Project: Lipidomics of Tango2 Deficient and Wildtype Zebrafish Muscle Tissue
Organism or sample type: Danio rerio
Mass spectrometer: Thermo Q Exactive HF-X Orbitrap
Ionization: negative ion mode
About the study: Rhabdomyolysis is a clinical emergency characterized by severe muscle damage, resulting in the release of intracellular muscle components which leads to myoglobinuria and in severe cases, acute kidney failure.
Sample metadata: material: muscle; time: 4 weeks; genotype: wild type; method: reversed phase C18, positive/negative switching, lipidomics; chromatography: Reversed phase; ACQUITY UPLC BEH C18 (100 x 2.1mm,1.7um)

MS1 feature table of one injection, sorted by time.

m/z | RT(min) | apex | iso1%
345.156 | 1.22 | 1.7e6 | -
579.304 | 1.22 | 1.6e6 | -
521.262 | 1.22 | 1.6e6 | -
561.293 | 1.22 | 1.5e6 | -
419.193 | 1.22 | 1.4e6 | -
359.172 | 1.22 | 1.4e6 | -
389.183 | 1.22 | 1.3e6 | -
503.251 | 1.22 | 1.3e6 | -
477.235 | 1.22 | 1.3e6 | -
473.240 | 1.22 | 1.2e6 | -
463.220 | 1.22 | 1.2e6 | -
463.256 | 1.22 | 1.2e6 | -
537.256 | 1.22 | 1.1e6 | -
567.303 | 1.22 | 1.1e6 | -
417.214 | 1.22 | 1.1e6 | -
519.282 | 1.22 | 1.1e6 | -
519.246 | 1.22 | 1.1e6 | -
924.407 | 1.22 | 1.1e6 | -
595.299 | 1.22 | 1.1e6 | -
575.309 | 1.22 | 1.1e6 | -
475.219 | 1.22 | 1.0e6 | -
607.336 | 1.22 | 1.0e6 | -
565.324 | 1.22 | 1.0e6 | -
489.235 | 1.22 | 1.0e6 | -
621.315 | 1.22 | 1.0e6 | -
331.140 | 1.22 | 9.4e5 | -
289.130 | 1.22 | 9.2e5 | -
327.145 | 1.22 | 8.6e5 | -
215.092 | 1.22 | 8.6e5 | -
287.114 | 1.22 | 8.5e5 | -
501.236 | 1.22 | 8.4e5 | -
570.261 | 1.22 | 8.3e5 | -
313.130 | 1.22 | 7.9e5 | -
737.400 | 1.22 | 7.4e5 | -
549.257 | 1.22 | 7.3e5 | -
509.261 | 1.22 | 7.2e5 | -
487.220 | 1.22 | 7.2e5 | -
537.293 | 1.22 | 7.1e5 | -
709.367 | 1.22 | 6.9e5 | -
343.177 | 1.22 | 6.8e5 | -
547.239 | 1.22 | 6.7e5 | -
341.161 | 1.22 | 6.6e5 | -
399.167 | 1.22 | 6.4e5 | -
405.178 | 1.22 | 6.3e5 | -
413.183 | 1.22 | 6.3e5 | -
647.330 | 1.22 | 6.2e5 | -
739.378 | 1.22 | 6.2e5 | -
723.348 | 1.22 | 5.9e5 | -
417.177 | 1.22 | 5.8e5 | -
697.366 | 1.22 | 5.8e5 | -
281.140 | 1.22 | 5.6e5 | -
231.088 | 1.22 | 4.7e5 | -
495.244 | 1.22 | 4.6e5 | -
505.267 | 1.24 | 2.4e6 | 21
447.225 | 1.24 | 2.3e6 | -
545.317 | 1.24 | 2.1e6 | -
357.193 | 1.24 | 2.0e6 | -
659.290 | 1.24 | 2.0e6 | 51
317.161 | 1.24 | 1.9e6 | -
511.276 | 1.24 | 1.6e6 | -
329.161 | 1.24 | 1.6e6 | -
583.295 | 1.24 | 1.5e6 | -
563.308 | 1.24 | 1.5e6 | -
619.336 | 1.24 | 1.5e6 | -
551.309 | 1.24 | 1.3e6 | -
535.277 | 1.24 | 1.2e6 | -
517.266 | 1.24 | 1.2e6 | -
621.351 | 1.24 | 1.2e6 | -
471.261 | 1.24 | 1.1e6 | -
503.288 | 1.24 | 1.1e6 | -
385.188 | 1.24 | 1.1e6 | -
331.177 | 1.24 | 1.1e6 | -
493.267 | 1.24 | 1.1e6 | -
637.346 | 1.24 | 1.1e6 | -
443.230 | 1.24 | 1.1e6 | -
369.193 | 1.24 | 1.1e6 | -
459.225 | 1.24 | 1.1e6 | -
405.214 | 1.24 | 1.1e6 | -
581.319 | 1.24 | 1.1e6 | -
246.150 | 1.24 | 1.1e6 | -
551.272 | 1.24 | 1.0e6 | -
313.166 | 1.24 | 1.0e6 | -
605.320 | 1.24 | 1.0e6 | -
431.193 | 1.24 | 1.0e6 | -
607.299 | 1.24 | 1.0e6 | -
491.251 | 1.24 | 9.8e5 | -
591.304 | 1.24 | 9.3e5 | -
389.219 | 1.24 | 9.1e5 | -
593.319 | 1.24 | 9.1e5 | -
415.198 | 1.24 | 8.8e5 | -
243.124 | 1.24 | 8.7e5 | -
677.304 | 1.24 | 8.4e5 | -
679.393 | 1.24 | 8.4e5 | -
565.288 | 1.24 | 8.3e5 | -
625.346 | 1.24 | 8.3e5 | -
485.240 | 1.24 | 8.2e5 | -
609.351 | 1.24 | 8.2e5 | -
649.346 | 1.24 | 8.1e5 | -
547.277 | 1.24 | 7.5e5 | -
419.230 | 1.24 | 7.3e5 | -
